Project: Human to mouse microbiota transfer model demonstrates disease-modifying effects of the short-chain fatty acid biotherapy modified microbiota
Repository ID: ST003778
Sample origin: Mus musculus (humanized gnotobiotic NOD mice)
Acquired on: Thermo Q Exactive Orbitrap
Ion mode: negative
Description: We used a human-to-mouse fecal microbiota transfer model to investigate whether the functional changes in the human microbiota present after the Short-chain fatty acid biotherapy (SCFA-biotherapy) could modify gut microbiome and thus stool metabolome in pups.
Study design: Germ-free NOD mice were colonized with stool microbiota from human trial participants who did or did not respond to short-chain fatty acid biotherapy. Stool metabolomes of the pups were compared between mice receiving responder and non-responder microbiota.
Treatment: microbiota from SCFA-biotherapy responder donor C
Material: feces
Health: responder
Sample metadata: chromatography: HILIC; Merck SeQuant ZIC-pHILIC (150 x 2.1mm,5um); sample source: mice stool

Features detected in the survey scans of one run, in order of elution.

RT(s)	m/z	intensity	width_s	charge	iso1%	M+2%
497	517.1329	7.9e5	27	-	-	-
497	168.0301	5.7e5	25	-	-	-
497	205.0172	3.7e5	23	-	-	-
497	161.0588	3.2e5	5	-	-	-
497	345.1784	3.1e5	12	-	-	-
497	253.1191	2.7e5	24	-	-	-
497	317.1358	2.5e5	8	-	-	-
498	399.0813	1.5e6	17	1	27	-
498	288.0806	6.5e5	21	-	-	-
498	271.0941	6.3e5	25	-	-	-
498	260.9588	5.2e5	13	-	-	-
498	258.0440	5.0e5	14	-	-	-
498	251.1127	4.4e5	19	-	-	-
498	535.1453	3.0e5	7	-	-	-
498	294.0626	3.0e5	7	-	-	-
498	349.1610	2.5e5	7	-	-	-
498	339.1560	2.5e5	8	-	-	-
499	265.1445	3.4e5	15	-	-	-
499	540.2549	3.3e5	5	-	-	-
499	267.0982	3.1e5	13	-	-	-
499	379.1762	6.1e5	29	-	-	-
499	258.9607	5.7e5	14	-	-	-
499	167.0346	5.7e5	22	-	-	-
499	359.1145	4.3e5	30	-	-	-
499	234.0770	4.2e5	52	-	-	-
499	236.0233	3.7e5	15	-	-	-
499	136.0402	3.4e5	13	-	-	-
499	306.1182	3.1e5	8	-	-	-
499	298.1291	2.7e5	17	-	-	-
499	344.1338	2.5e5	7	-	-	-
500	350.0711	7.3e5	16	-	-	-
500	350.1834	5.0e5	16	-	-	-
500	163.0069	4.0e5	11	-	-	-
500	296.0769	3.1e5	22	-	-	-
500	518.1374	2.9e5	17	-	-	-
500	187.0804	2.8e5	11	-	-	-
500	327.1078	2.8e5	11	-	-	-
500	219.0781	2.7e5	14	-	-	-
500	198.0489	2.7e5	7	-	-	-
501	357.1177	5.2e5	15	-	-	-
501	126.0671	3.8e5	11	-	-	-
501	315.1551	3.2e5	9	-	-	-
501	226.0827	2.5e5	6	-	-	-
501	397.1620	2.5e5	9	-	-	-
502	257.0783	4.2e5	35	-	-	-
502	335.1384	3.6e5	9	-	-	-
503	233.0123	4.5e5	18	-	-	-
503	378.1785	4.2e5	6	-	-	-
503	372.2137	3.7e5	12	-	-	-
503	169.0140	3.1e5	13	-	-	-
503	237.0765	2.8e5	10	-	-	-
504	216.0510	1.8e6	19	-	-	-
504	230.0654	1.2e6	25	-	-	-
504	158.0456	6.3e5	44	-	-	-
504	218.0940	4.3e5	39	-	-	-
505	283.0639	8.8e5	21	-	-	-
505	253.2170	2.6e5	15	-	-	-
506	178.0406	4.5e5	10	-	-	-
506	398.1362	3.0e5	6	-	-	-
506	195.0326	2.8e5	15	-	-	-
507	219.1065	1.7e6	38	-	-	-
507	160.0613	1.2e6	34	-	-	-
507	103.0399	1.1e6	18	-	-	-
507	349.1395	5.5e5	38	-	-	-
507	167.0459	5.3e5	15	-	-	-
507	280.1185	4.7e5	31	-	-	-
507	227.1035	3.4e5	10	-	-	-
508	399.1014	1.7e6	12	1	19	-
508	295.1298	1.7e6	81	-	-	-
508	258.1444	9.9e5	51	-	-	-
508	323.0537	4.7e5	15	-	-	-
508	183.0773	4.2e5	49	-	-	-
508	337.0921	3.2e5	19	-	-	-
508	164.0715	2.4e5	10	-	-	-
509	183.0299	1.1e6	20	-	-	-
509	136.9912	6.7e5	12	-	-	-
509	155.0712	5.6e5	36	-	-	-
509	237.0876	3.1e5	14	-	-	-
509	233.0235	2.7e5	15	-	-	-
509	191.0604	9.6e5	17	-	-	-
509	384.1295	5.7e5	40	-	-	-
509	301.1403	4.3e5	26	-	-	-
509	519.1374	3.5e5	6	-	-	-
509	275.1251	3.1e5	10	-	-	-
509	283.5656	2.7e5	6	-	-	-
510	208.0613	2.3e6	18	-	-	-
510	220.0283	5.9e5	14	-	-	-
510	277.1188	3.6e5	16	-	-	-
510	223.0473	3.6e5	13	-	-	-
510	345.1778	3.3e5	13	-	-	-
510	184.0250	3.2e5	12	-	-	-
510	290.1244	2.5e5	30	-	-	-
511	179.0344	2.3e6	17	-	-	-
511	383.1270	1.2e6	32	-	-	-
511	271.1302	5.2e5	56	-	-	-
512	192.0664	1.5e6	15	-	-	-
512	385.1130	8.3e5	26	-	-	-
512	267.1231	5.0e5	58	-	-	-
512	238.0612	3.5e5	14	-	-	-
512	210.0406	3.4e5	16	-	-	-
512	315.1678	3.2e5	22	-	-	-
512	233.0556	3.0e5	15	-	-	-
512	212.0757	2.8e5	11	-	-	-
512	191.0924	2.4e5	18	-	-	-
513	190.0724	1.1e6	24	-	-	-
513	244.1296	9.9e5	62	-	-	-
513	323.1238	4.2e5	26	-	-	-
513	563.1498	4.0e5	18	-	-	-
513	253.0829	3.9e5	26	-	-	-
513	231.0322	3.1e5	23	-	-	-
513	209.0649	2.8e5	5	-	-	-
513	159.0661	2.5e5	15	-	-	-
514	221.0123	1.3e6	15	-	-	-
514	287.1254	6.1e5	22	-	-	-
514	178.0509	5.7e5	21	-	-	-
514	332.1215	3.5e5	9	-	-	-
514	462.2087	3.3e5	9	-	-	-
515	257.0665	2.6e6	25	-	-	-
515	206.9966	1.0e6	14	-	-	-
515	262.1190	7.1e5	15	-	-	-
515	333.1089	4.5e5	22	-	-	-
515	112.0232	4.5e5	11	-	-	-
515	319.1296	3.9e5	35	-	-	-
515	346.0940	2.7e5	7	-	-	-
516	111.0086	3.8e5	21	-	-	-
516	367.1505	3.7e5	41	-	-	-
516	235.1188	3.2e5	50	-	-	-
517	193.0174	1.5e6	14	-	-	-
517	248.1035	1.3e6	16	-	-	-
517	290.0670	6.8e5	14	-	-	-
517	219.0874	5.0e5	75	-	-	-
517	423.1484	3.9e5	17	-	-	-
517	248.0782	3.9e5	23	-	-	-
517	139.0511	3.7e5	19	-	-	-
517	336.1670	3.4e5	9	-	-	-
517	201.0878	3.4e5	58	-	-	-
517	353.1348	3.4e5	43	-	-	-
517	239.0675	3.2e5	28	-	-	-
517	269.6243	2.8e5	11	-	-	-
517	293.0664	2.7e5	8	-	-	-
518	132.0665	2.0e6	15	-	-	-
518	128.0351	1.7e6	22	-	-	-
518	374.1797	7.8e5	22	-	-	-
518	365.1960	4.1e5	43	-	-	-
518	326.0877	4.0e5	86	-	-	-
518	282.1454	3.9e5	35	-	-	-
518	142.0330	3.6e5	14	-	-	-
518	394.1913	3.2e5	14	-	-	-
518	350.0886	3.1e5	20	-	-	-
518	171.0775	2.9e5	15	-	-	-
518	301.1654	2.7e5	20	-	-	-
518	309.0604	2.6e5	6	-	-	-
519	166.0539	1.0e6	38	-	-	-
519	401.1084	7.1e5	23	-	-	-
519	103.0035	3.1e5	8	-	-	-
519	299.1243	9.2e5	41	-	-	-
519	204.0333	5.6e5	21	-	-	-
519	221.0930	5.0e5	25	-	-	-
519	247.0392	4.8e5	15	-	-	-
519	370.1144	3.0e5	8	-	-	-
519	421.1607	2.9e5	37	-	-	-
519	278.1023	2.9e5	32	-	-	-
519	329.1346	2.8e5	10	-	-	-
519	288.0552	2.6e5	15	-	-	-
519	217.0353	2.5e5	18	-	-	-
519	237.0407	2.5e5	29	-	-	-
520	142.0508	2.0e6	62	-	-	-
520	139.0399	1.6e6	19	-	-	-
520	200.0645	1.5e6	22	-	-	-
520	287.0923	1.4e6	15	-	-	-
520	163.0398	1.1e6	25	-	-	-
520	198.0406	8.2e5	33	-	-	-
520	156.0301	7.8e5	17	-	-	-
520	202.1082	5.7e5	55	-	-	-
520	129.0556	4.2e5	31	-	-	-
520	351.1557	3.9e5	24	-	-	-
520	412.1241	3.7e5	48	-	-	-
520	414.1398	3.5e5	35	-	-	-
520	739.4950	3.2e5	56	-	-	-
520	281.0994	3.2e5	45	-	-	-
520	108.0453	2.9e5	20	-	-	-
520	397.1673	2.9e5	13	-	-	-
520	240.0989	2.9e5	12	-	-	-
520	430.1821	2.9e5	25	-	-	-
520	677.4940	2.8e5	13	-	-	-
520	301.0559	2.7e5	21	-	-	-
521	317.1134	6.5e5	26	-	-	-
521	238.0358	3.4e5	9	-	-	-
521	323.1610	3.3e5	27	-	-	-
521	343.0821	3.0e5	15	-	-	-
521	365.0893	3.0e5	9	-	-	-
521	334.1130	2.7e5	13	-	-	-
522	191.0017	1.8e6	14	-	-	-
522	162.0770	1.0e6	14	-	-	-
522	213.0404	6.6e5	65	-	-	-
522	262.0387	5.9e5	17	-	-	-
522	367.1247	5.0e5	17	-	-	-
522	212.1038	4.2e5	19	-	-	-
522	249.0617	4.1e5	23	-	-	-
522	215.0924	3.6e5	25	-	-	-
522	519.1488	3.3e5	12	-	-	-
522	186.0228	3.1e5	18	-	-	-
522	338.1236	3.0e5	7	-	-	-
523	298.0919	1.2e6	16	-	-	-
523	157.0505	6.0e5	25	-	-	-
523	237.0876	3.3e5	43	-	-	-
523	557.1413	3.2e5	24	-	-	-
523	259.1300	2.7e5	25	-	-	-
524	261.0617	8.2e5	37	-	-	-
524	177.0675	4.9e5	19	-	-	-
524	267.0981	3.2e5	22	-	-	-
524	383.0970	3.2e5	25	-	-	-
524	199.0805	2.7e5	9	-	-	-
524	249.0979	2.5e5	5	-	-	-
525	153.0390	4.9e5	15	-	-	-
525	220.1186	3.2e5	9	-	-	-
525	174.0973	2.8e5	24	-	-	-
525	351.0385	2.5e5	30	-	-	-
526	251.0770	1.4e6	29	-	-	-
526	309.1455	4.2e5	45	-	-	-
526	182.0820	3.4e5	11	-	-	-
526	306.0972	3.1e5	19	-	-	-
526	161.0591	2.9e5	7	-	-	-
526	101.0606	2.5e5	13	-	-	-
527	175.0246	2.0e6	15	-	-	-
527	197.0564	6.0e5	54	-	-	-
527	223.1086	4.4e5	19	-	-	-
527	313.1402	3.5e5	50	-	-	-
527	359.1454	3.3e5	44	-	-	-
527	253.0353	3.2e5	6	-	-	-
528	201.0403	3.0e6	56	-	-	-
528	206.0456	2.2e6	15	1	19	-
528	99.0449	8.1e5	25	-	-	-
528	217.0826	4.5e5	30	-	-	-
528	446.2038	3.1e5	11	-	-	-
528	222.5984	2.9e5	5	-	-	-
528	151.0511	2.5e5	6	-	-	-
529	149.0718	6.8e5	20	-	-	-
529	179.0824	6.7e5	23	-	-	-
529	273.1098	4.3e5	30	-	-	-
529	328.0706	4.0e5	15	-	-	-
529	225.1132	3.2e5	22	-	-	-
529	307.1029	2.8e5	25	-	-	-
529	237.0763	2.8e5	7	-	-	-
530	431.1187	2.5e6	17	1	21	-
530	347.1457	1.2e6	63	-	-	-
530	276.1096	1.1e6	19	-	-	-
530	162.0558	6.7e5	19	-	-	-
530	119.0500	5.9e5	15	-	-	-
530	305.1604	4.8e5	136	-	-	-
530	235.0719	4.1e5	35	-	-	-
530	131.0348	3.7e5	28	-	-	-
530	160.0401	3.3e5	16	-	-	-
530	413.1082	2.8e5	7	-	-	-
530	345.1171	2.6e5	13	-	-	-
530	403.1228	2.6e5	5	-	-	-
530	219.0509	1.1e6	31	-	-	-
530	202.0289	9.7e5	14	-	-	-
530	160.0072	5.1e5	19	-	-	-
530	203.0324	4.1e5	8	-	-	-
530	443.5917	3.1e5	12	-	-	-
530	302.1242	2.6e5	54	-	-	-
530	276.0867	2.5e5	14	-	-	-
531	857.1768	1.1e6	18	1	39	-
531	331.1017	8.7e5	25	-	-	-
531	205.0173	8.5e5	16	-	-	-
531	358.1142	6.3e5	19	-	-	-
531	170.0820	4.6e5	31	-	-	-
531	227.1035	4.0e5	30	-	-	-
531	213.0598	3.8e5	13	-	-	-
531	215.1286	3.7e5	13	-	-	-
531	296.0771	3.4e5	23	-	-	-
531	213.1242	2.4e5	13	-	-	-
532	157.0140	2.5e6	17	-	-	-
532	113.0242	2.5e6	21	-	-	-
532	355.1493	6.5e5	44	-	-	-
532	182.9966	6.0e5	15	-	-	-
532	203.0924	4.2e5	48	-	-	-
532	116.9343	2.5e5	25	-	-	-
533	428.5864	1.3e6	19	-	-	-
533	281.0660	1.0e6	16	-	-	-
533	260.0230	5.7e5	25	-	-	-
533	304.0826	4.8e5	23	-	-	-
533	421.1314	4.0e5	65	-	-	-
533	165.0298	3.1e5	21	-	-	-
533	887.1843	2.7e5	13	-	-	-
533	317.1967	2.7e5	5	-	-	-
533	251.1033	2.6e5	17	-	-	-
534	255.0984	1.9e6	17	-	-	-
534	283.1413	1.2e6	54	-	-	-
534	254.1144	7.0e5	18	-	-	-
534	282.1101	5.0e5	64	-	-	-
534	346.1135	4.8e5	19	-	-	-
534	222.0968	4.1e5	16	-	-	-
534	414.1393	3.5e5	75	-	-	-
534	174.1133	3.4e5	29	-	-	-
534	462.2079	3.1e5	23	-	-	-
534	279.0980	3.0e5	26	-	-	-
534	367.1018	2.7e5	17	-	-	-
534	308.0773	2.7e5	13	-	-	-
535	443.0898	6.3e5	15	-	-	-
535	341.1334	5.7e5	51	-	-	-
535	329.0865	4.5e5	40	-	-	-
535	233.5502	2.8e5	6	-	-	-
535	344.1821	2.7e5	8	-	-	-
535	221.0236	2.5e5	10	-	-	-
536	428.0846	2.5e6	19	-	-	-
536	298.1061	1.1e6	15	-	-	-
536	376.1512	3.8e5	33	-	-	-
536	465.1507	3.6e5	56	-	-	-
536	207.0660	3.5e5	15	-	-	-
536	318.1183	3.3e5	21	-	-	-
536	348.1518	2.7e5	23	-	-	-
537	185.0454	1.9e6	20	-	-	-
537	141.0556	6.8e5	60	-	-	-
537	236.0789	2.6e5	6	-	-	-
538	289.0928	2.4e6	28	-	-	-
538	316.0826	3.5e5	41	-	-	-
539	109.0293	9.1e5	17	-	-	-
539	145.0657	8.1e5	15	-	-	-
539	264.0179	5.7e5	14	-	-	-
539	517.3157	5.0e5	21	-	-	-
539	368.0982	4.2e5	41	-	-	-
539	177.0767	3.9e5	42	-	-	-
539	153.0667	3.2e5	50	-	-	-
540	124.0402	2.5e6	138	-	-	-
540	183.0660	2.0e6	18	-	-	-
540	147.0661	1.9e6	35	-	-	-
540	325.1393	5.1e5	49	-	-	-
540	219.7403	4.5e5	17	-	-	-
540	437.1553	3.9e5	48	-	-	-
540	197.0817	3.6e5	25	-	-	-
540	164.0714	2.9e5	20	-	-	-
540	185.0674	2.9e5	8	-	-	-
540	159.0661	2.7e5	38	-	-	-
540	365.1960	2.7e5	5	-	-	-
541	382.1615	1.9e6	25	1	17	-
541	143.0712	2.7e5	43	-	-	-
541	345.1779	2.7e5	36	-	-	-
542	413.0798	2.5e6	20	2	40	-
542	166.0532	9.9e5	8	-	-	-
542	229.0979	8.0e5	19	-	-	-
542	232.0282	6.9e5	67	-	-	-
542	228.1351	5.2e5	16	-	-	-
542	258.1550	5.2e5	27	-	-	-
542	117.0191	3.5e5	46	-	-	-
542	382.1131	3.5e5	21	-	-	-
542	279.1347	3.2e5	18	-	-	-
542	202.0437	3.0e5	31	-	-	-
543	243.0875	1.4e6	34	-	-	-
543	321.1087	2.9e5	14	-	-	-
543	179.0572	2.9e5	19	-	-	-
544	330.6154	9.8e5	19	-	-	-
544	827.1661	8.6e5	19	1	49	-
544	150.0558	8.3e5	42	-	-	-
544	258.0613	4.2e5	28	-	-	-
544	156.0487	3.7e5	19	-	-	-
544	150.0421	3.0e5	13	-	-	-
545	232.1189	8.1e5	20	-	-	-
545	129.0192	6.6e5	18	-	-	-
545	267.1101	6.4e5	15	-	-	-
545	222.0776	6.3e5	29	-	-	-
545	209.0817	6.0e5	15	-	-	-
545	359.1236	2.7e5	13	-	-	-
546	187.1086	2.0e6	22	-	-	-
546	184.0436	1.3e6	19	-	-	-
546	314.1233	7.6e5	39	-	-	-
547	330.1144	2.4e6	22	-	-	-
547	357.0987	6.4e5	19	-	-	-
547	247.0281	6.3e5	16	-	-	-
547	294.1460	6.1e5	16	-	-	-
547	130.0508	3.9e5	41	-	-	-
547	391.1178	3.8e5	26	-	-	-
547	216.0597	3.4e5	31	-	-	-
547	248.0784	3.1e5	25	-	-	-
547	260.0775	2.7e5	12	-	-	-
548	262.0828	1.6e6	18	-	-	-
548	207.0872	1.5e6	26	-	-	-
548	261.0867	3.5e5	26	-	-	-
548	276.0992	3.4e5	18	-	-	-
548	269.1504	3.3e5	13	-	-	-
548	122.0610	3.0e5	22	-	-	-
548	153.0559	2.7e5	30	-	-	-
549	155.0348	7.7e5	36	-	-	-
549	205.0353	5.6e5	17	-	-	-
549	256.1302	5.0e5	18	-	-	-
549	373.1606	3.5e5	23	-	-	-
549	303.1079	3.0e5	18	-	-	-
550	156.0301	8.9e5	18	-	-	-
550	148.0766	8.8e5	15	-	-	-
550	263.0341	5.3e5	10	-	-	-
550	120.0453	4.3e5	16	-	-	-
550	285.0405	3.9e5	26	-	-	-
550	178.0178	3.3e5	15	-	-	-
550	135.0562	2.9e5	26	-	-	-
550	306.1821	2.8e5	12	-	-	-
550	211.0280	7.6e5	15	-	-	-
550	404.6959	4.3e5	23	2	61	-
550	178.0872	3.1e5	16	-	-	-
550	195.0553	2.7e5	12	-	-	-
